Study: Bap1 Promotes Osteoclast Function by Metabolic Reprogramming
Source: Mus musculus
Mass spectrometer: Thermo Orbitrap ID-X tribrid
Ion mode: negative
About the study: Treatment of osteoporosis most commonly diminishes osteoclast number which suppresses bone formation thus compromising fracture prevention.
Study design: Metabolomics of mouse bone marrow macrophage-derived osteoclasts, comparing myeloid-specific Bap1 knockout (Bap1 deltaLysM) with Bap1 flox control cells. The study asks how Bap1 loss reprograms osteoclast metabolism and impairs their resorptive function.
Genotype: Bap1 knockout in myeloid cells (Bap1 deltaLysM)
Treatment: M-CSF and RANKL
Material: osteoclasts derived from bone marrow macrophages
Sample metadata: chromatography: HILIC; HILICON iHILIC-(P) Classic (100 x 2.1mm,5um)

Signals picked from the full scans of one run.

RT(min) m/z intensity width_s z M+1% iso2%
1.06 353.049 6.5e5 7 1 19 -
1.06 114.936 5.5e5 7 - - -
1.06 200.014 3.2e5 7 - - -
1.06 116.934 2.2e5 5 - - -
1.06 189.034 2.0e5 7 - - -
1.06 135.045 1.8e5 8 - - -
1.06 132.929 1.7e5 5 - - -
1.06 233.155 1.0e5 5 - - -
1.06 135.971 7.5e4 7 - - -
1.06 173.118 6.1e4 17 - - -
1.06 443.247 6.1e4 7 1 29 -
1.09 374.245 4.9e5 7 1 21 -
1.09 389.291 3.1e5 7 1 21 -
1.09 473.218 2.8e5 5 1 30 -
1.09 413.197 2.3e5 7 1 22 -
1.09 301.166 2.1e5 7 1 12 -
1.09 205.160 2.1e5 7 1 14 -
1.09 440.208 1.9e5 5 1 20 -
1.09 279.124 1.7e5 5 - - -
1.09 343.170 1.2e5 7 - - -
1.09 417.322 1.2e5 7 1 26 -
1.09 456.203 1.1e5 5 - - -
1.09 372.275 9.0e4 7 - - -
1.09 143.071 8.6e4 10 - - -
1.09 868.572 7.4e4 8 1 56 43
1.09 214.145 6.4e4 7 - - -
1.09 123.902 5.5e4 8 - - -
1.09 371.230 5.5e4 8 - - -
1.09 375.275 5.5e4 7 - - -
1.09 247.044 5.0e4 5 - - -
1.09 356.280 4.9e4 5 - - -
1.09 459.203 4.8e4 7 - - -
1.12 101.061 4.1e5 8 1 6 -
1.12 528.274 4.0e5 7 1 22 4
1.12 158.082 3.0e5 8 - - -
1.12 99.020 2.1e5 10 - - -
1.12 554.288 9.0e4 7 1 37 -
1.12 842.557 8.3e4 8 1 57 -
1.12 261.134 8.1e4 7 - - -
1.12 820.570 6.2e4 8 - - -
1.12 842.548 5.5e4 12 - - -
1.12 552.274 4.8e4 7 1 32 -
1.15 153.067 6.2e5 8 1 7 4
1.15 190.054 7.4e4 8 - - -
1.15 792.535 6.4e4 10 1 50 -
1.15 194.013 6.1e4 10 - - -
1.18 121.029 1.4e6 7 1 8 -
1.18 526.294 3.6e5 8 1 25 -
1.18 91.030 3.0e5 10 1 4 -
1.18 173.025 2.2e5 7 - - -
1.18 178.051 1.8e5 8 1 9 -
1.18 233.046 1.6e5 7 - - -
1.18 528.310 1.2e5 8 1 26 -
1.18 153.981 9.4e4 7 - - -
1.18 792.542 5.9e4 10 1 55 -
1.18 159.103 5.8e4 8 - - -
1.18 117.056 5.4e4 10 - - -
1.18 337.090 5.2e4 10 - - -
1.20 500.279 1.8e6 8 1 21 2
1.20 524.279 1.7e5 8 1 27 -
1.20 129.056 1.6e5 7 - - -
1.20 230.061 6.4e4 7 - - -
1.20 145.051 5.9e4 13 - - -
1.23 478.294 2.1e5 8 1 25 -
1.23 480.310 1.7e5 8 1 20 -
1.23 147.066 1.4e5 7 - - -
1.23 176.039 1.2e5 7 - - -
1.23 83.025 1.2e5 12 - - -
1.23 91.022 1.1e5 8 - - -
1.23 436.284 1.0e5 7 1 24 -
1.23 498.263 8.9e4 7 1 24 -
1.23 191.129 6.2e4 7 - - -
1.23 221.093 5.0e4 8 - - -
1.26 129.019 3.7e5 8 1 5 -
1.26 199.979 2.1e5 7 - - -
1.26 87.045 2.0e5 7 - - -
1.26 452.279 1.5e5 8 1 20 -
1.26 144.067 1.3e5 8 - - -
1.26 133.992 8.5e4 7 - - -
1.26 178.027 7.6e4 8 - - -
1.26 357.061 7.0e4 8 1 18 -
1.26 180.034 6.9e4 10 - - -
1.26 106.041 6.6e4 8 - - -
1.26 69.009 6.5e4 8 - - -
1.26 201.976 5.3e4 7 - - -
1.26 169.062 4.9e4 7 - - -
1.29 186.114 2.2e5 7 - - -
1.29 85.030 1.8e5 8 - - -
1.29 112.986 1.5e5 24 - - -
1.29 76.970 6.1e4 44 - - -
1.32 584.356 5.4e5 7 1 23 4
1.32 582.341 1.9e5 7 1 25 -
1.32 144.012 1.1e5 7 1 8 -
1.32 115.004 1.0e5 8 - - -
1.32 604.326 8.2e4 8 - - -
1.32 103.040 5.9e4 8 - - -
1.34 556.325 1.0e6 7 1 19 3
1.34 110.976 2.3e5 8 - - -
1.34 278.115 1.2e5 8 1 11 -
1.34 157.062 6.9e4 8 - - -
1.34 98.025 5.5e4 10 - - -
1.34 138.056 4.8e4 8 - - -
1.37 163.018 3.2e6 7 - - -
1.37 136.007 7.4e5 7 1 2 -
1.37 115.040 3.4e5 8 1 4 -
1.37 165.014 1.5e5 7 - - -
1.37 80.965 4.7e4 15 - - -
1.40 82.954 4.7e5 8 - - -
1.40 84.951 1.8e5 7 - - -
1.40 91.022 1.7e5 13 - - -
1.43 84.951 1.6e5 7 - - -
1.43 191.013 6.2e4 8 - - -
1.46 130.051 2.4e5 7 1 3 -
1.46 160.007 2.0e5 7 - - -
1.46 73.029 1.8e5 5 - - -
1.46 134.008 5.3e4 5 - - -
1.48 307.112 5.3e5 5 1 11 -
1.48 228.127 1.5e5 5 - - -
1.48 167.021 8.9e4 5 - - -
1.48 168.014 8.8e4 5 - - -
1.48 229.135 7.1e4 7 - - -
1.48 83.025 5.3e4 15 - - -
1.51 94.981 5.9e5 7 - - -
1.54 132.012 2.4e5 10 - - -
1.54 89.024 8.3e4 9 - - -
1.57 89.024 2.0e6 5 1 5 -
1.57 94.981 6.4e5 21 - - -
1.60 89.024 2.5e6 10 1 4 -
1.60 134.047 1.0e5 9 1 4 -
1.63 187.042 6.5e4 9 - - -
1.63 126.905 5.6e4 12 - - -
1.69 89.024 4.3e6 17 1 3 -
1.71 89.024 4.1e6 5 1 3 1
1.71 187.042 1.2e5 10 1 4 -
1.74 94.981 5.3e5 7 - - -
1.74 152.002 1.9e5 7 - - -
1.74 90.028 1.5e5 9 - - -
1.77 89.025 4.3e6 9 1 0 1
1.83 152.002 7.4e6 7 1 2 5
1.83 307.113 1.6e5 16 1 10 3
1.86 89.025 3.0e6 7 1 0 1
1.86 94.981 5.6e5 10 - - -
1.89 151.999 6.0e4 19 - - -
1.92 89.024 2.3e6 7 - - -
1.92 152.005 8.2e4 14 - - -
1.95 152.002 9.8e6 14 1 2 5
1.95 94.981 6.5e5 10 - - -
1.95 153.006 3.2e5 9 - - -
1.95 106.981 2.8e5 12 1 2 3
1.95 153.002 6.5e4 21 - - -
1.97 305.012 6.8e4 16 1 4 6
2.00 89.025 8.6e5 7 - - -
2.06 89.024 7.1e5 16 - - -
2.12 128.035 1.1e6 5 1 0 -
2.12 106.981 1.4e5 11 - - -
2.12 116.929 4.9e4 16 - - -
2.18 128.035 1.3e6 16 1 0 1
2.18 129.039 6.7e4 38 1 10 -
2.21 136.007 5.0e4 30 - - -
2.27 152.002 2.5e6 16 1 2 -
2.27 94.981 6.4e5 21 - - -
2.30 146.046 1.5e5 14 - - -
2.33 94.981 6.0e5 7 - - -
2.42 128.035 9.6e5 13 - - -
2.42 89.025 2.2e5 27 - - -
2.45 94.981 7.0e5 11 - - -
2.45 134.047 5.1e5 7 1 6 -
2.45 78.919 8.3e4 43 - - -
2.45 102.020 5.6e4 9 - - -
2.48 94.981 6.4e5 9 - - -
2.48 91.022 1.0e5 18 - - -
2.51 80.917 1.2e5 13 - - -
2.51 78.919 8.4e4 11 - - -
2.54 94.981 6.8e5 14 - - -
2.54 134.047 6.4e5 11 1 5 -
2.63 91.022 1.0e5 7 - - -
2.63 116.929 8.6e4 11 - - -
2.63 91.040 4.9e4 14 1 3 -
2.66 80.917 1.0e5 16 - - -
2.69 128.035 7.5e5 9 1 0 -
2.69 112.052 1.3e5 18 1 4 -
2.69 166.054 8.5e4 53 1 5 -
2.72 255.233 2.2e5 72 - - -
2.72 116.929 9.5e4 15 - - -
2.75 94.981 6.7e5 15 - - -
2.75 134.047 1.2e5 7 - - -
2.78 243.063 8.0e4 15 1 7 -
2.78 111.020 7.9e4 13 - - -
2.81 80.917 7.3e4 11 - - -
2.84 94.981 5.6e5 13 - - -
2.84 136.892 5.2e4 5 - - -
2.87 279.039 1.2e5 15 1 5 24
2.93 134.894 3.0e5 9 - - -
2.96 128.035 3.8e5 15 - - -
3.02 136.892 1.1e5 25 - - -
3.05 146.046 1.9e5 38 - - -
3.05 89.024 6.3e4 25 - - -
3.08 134.895 3.3e5 13 - - -
3.11 208.935 6.6e4 11 - - -
3.20 134.894 3.3e5 25 - - -
